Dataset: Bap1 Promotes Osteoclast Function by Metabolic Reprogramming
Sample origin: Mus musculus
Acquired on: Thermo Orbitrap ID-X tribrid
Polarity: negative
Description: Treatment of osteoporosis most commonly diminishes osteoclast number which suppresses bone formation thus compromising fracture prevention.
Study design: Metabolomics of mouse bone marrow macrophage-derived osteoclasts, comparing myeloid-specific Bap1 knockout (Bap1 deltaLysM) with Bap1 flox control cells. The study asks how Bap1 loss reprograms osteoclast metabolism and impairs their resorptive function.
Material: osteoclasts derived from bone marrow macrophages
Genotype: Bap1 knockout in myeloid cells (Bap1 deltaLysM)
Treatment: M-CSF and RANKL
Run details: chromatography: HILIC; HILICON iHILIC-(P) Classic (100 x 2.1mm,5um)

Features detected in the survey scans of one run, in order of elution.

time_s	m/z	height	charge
296	77.276	4.8e3	-
296	346.054	4.6e3	-
296	101.061	3.7e3	-
298	77.025	3.5e4	-
298	99.020	2.9e4	-
298	130.931	2.8e4	-
298	173.495	2.8e4	-
298	75.009	2.8e4	-
298	281.249	2.4e4	-
298	948.294	2.3e4	-
298	334.095	1.9e4	-
298	116.934	1.8e4	-
298	91.040	1.6e4	-
298	142.051	1.5e4	-
298	308.137	1.4e4	-
298	113.036	1.3e4	-
298	624.195	1.1e4	-
298	127.051	1.1e4	-
298	106.041	1.0e4	-
298	116.025	1.0e4	-
298	102.056	9.7e3	-
298	309.113	9.5e3	-
298	97.041	9.4e3	-
298	154.087	8.0e3	-
298	69.009	7.6e3	-
298	390.102	7.4e3	-
298	297.244	7.0e3	-
298	136.040	6.5e3	-
298	278.034	6.0e3	-
298	828.291	5.9e3	-
298	86.025	5.7e3	-
298	171.139	5.6e3	-
298	112.040	5.5e3	-
298	373.086	5.2e3	-
298	125.024	4.8e3	-
298	77.276	4.3e3	-
298	164.035	4.1e3	-
298	205.160	3.9e3	-
298	157.052	3.8e3	-
298	202.079	3.6e3	-
298	87.020	3.5e3	-
299	98.025	2.8e4	-
299	126.905	2.2e4	-
299	125.899	1.5e4	-
299	346.072	1.2e4	-
299	82.041	1.1e4	-
299	237.125	1.0e4	-
299	371.094	9.4e3	-
299	74.991	7.4e3	-
299	270.812	6.6e3	-
299	126.056	6.1e3	-
299	150.056	6.0e3	-
299	99.045	5.6e3	-
299	87.010	5.4e3	-
299	94.030	4.7e3	-
299	214.833	3.6e3	-
301	95.980	3.1e4	-
301	121.041	1.8e4	-
301	411.109	1.1e4	-
301	109.041	1.0e4	-
301	135.045	8.2e3	-
301	126.031	7.6e3	-
301	124.040	7.0e3	-
301	241.217	6.8e3	-
301	168.050	5.5e3	-
301	239.140	5.0e3	-
301	118.041	4.4e3	-
303	103.004	3.7e4	-
303	181.070	3.1e4	1
303	360.087	1.2e4	-
303	347.103	1.1e4	-
303	159.066	8.1e3	-
303	93.035	7.5e3	-
303	120.057	4.5e3	-
303	141.021	3.9e3	-
305	222.098	2.7e4	-
305	532.083	2.0e4	-
305	556.027	1.5e4	-
305	462.047	1.3e4	-
305	445.157	1.2e4	1
305	402.081	1.1e4	-
305	163.040	1.1e4	-
305	119.050	9.2e3	-
305	442.074	8.8e3	-
305	506.053	7.5e3	-
305	292.060	6.5e3	-
305	498.165	4.7e3	-
305	144.067	3.8e3	-
305	167.058	3.1e3	-
305	259.119	2.7e3	-
305	88.988	1.7e3	-
306	293.065	1.1e4	-
306	272.091	9.1e3	-
306	187.109	4.9e3	-
306	196.028	3.6e3	-
306	140.986	2.1e3	-
306	135.945	1.9e3	-
308	165.034	1.4e4	-
308	556.032	1.3e4	-
308	243.028	6.9e3	-
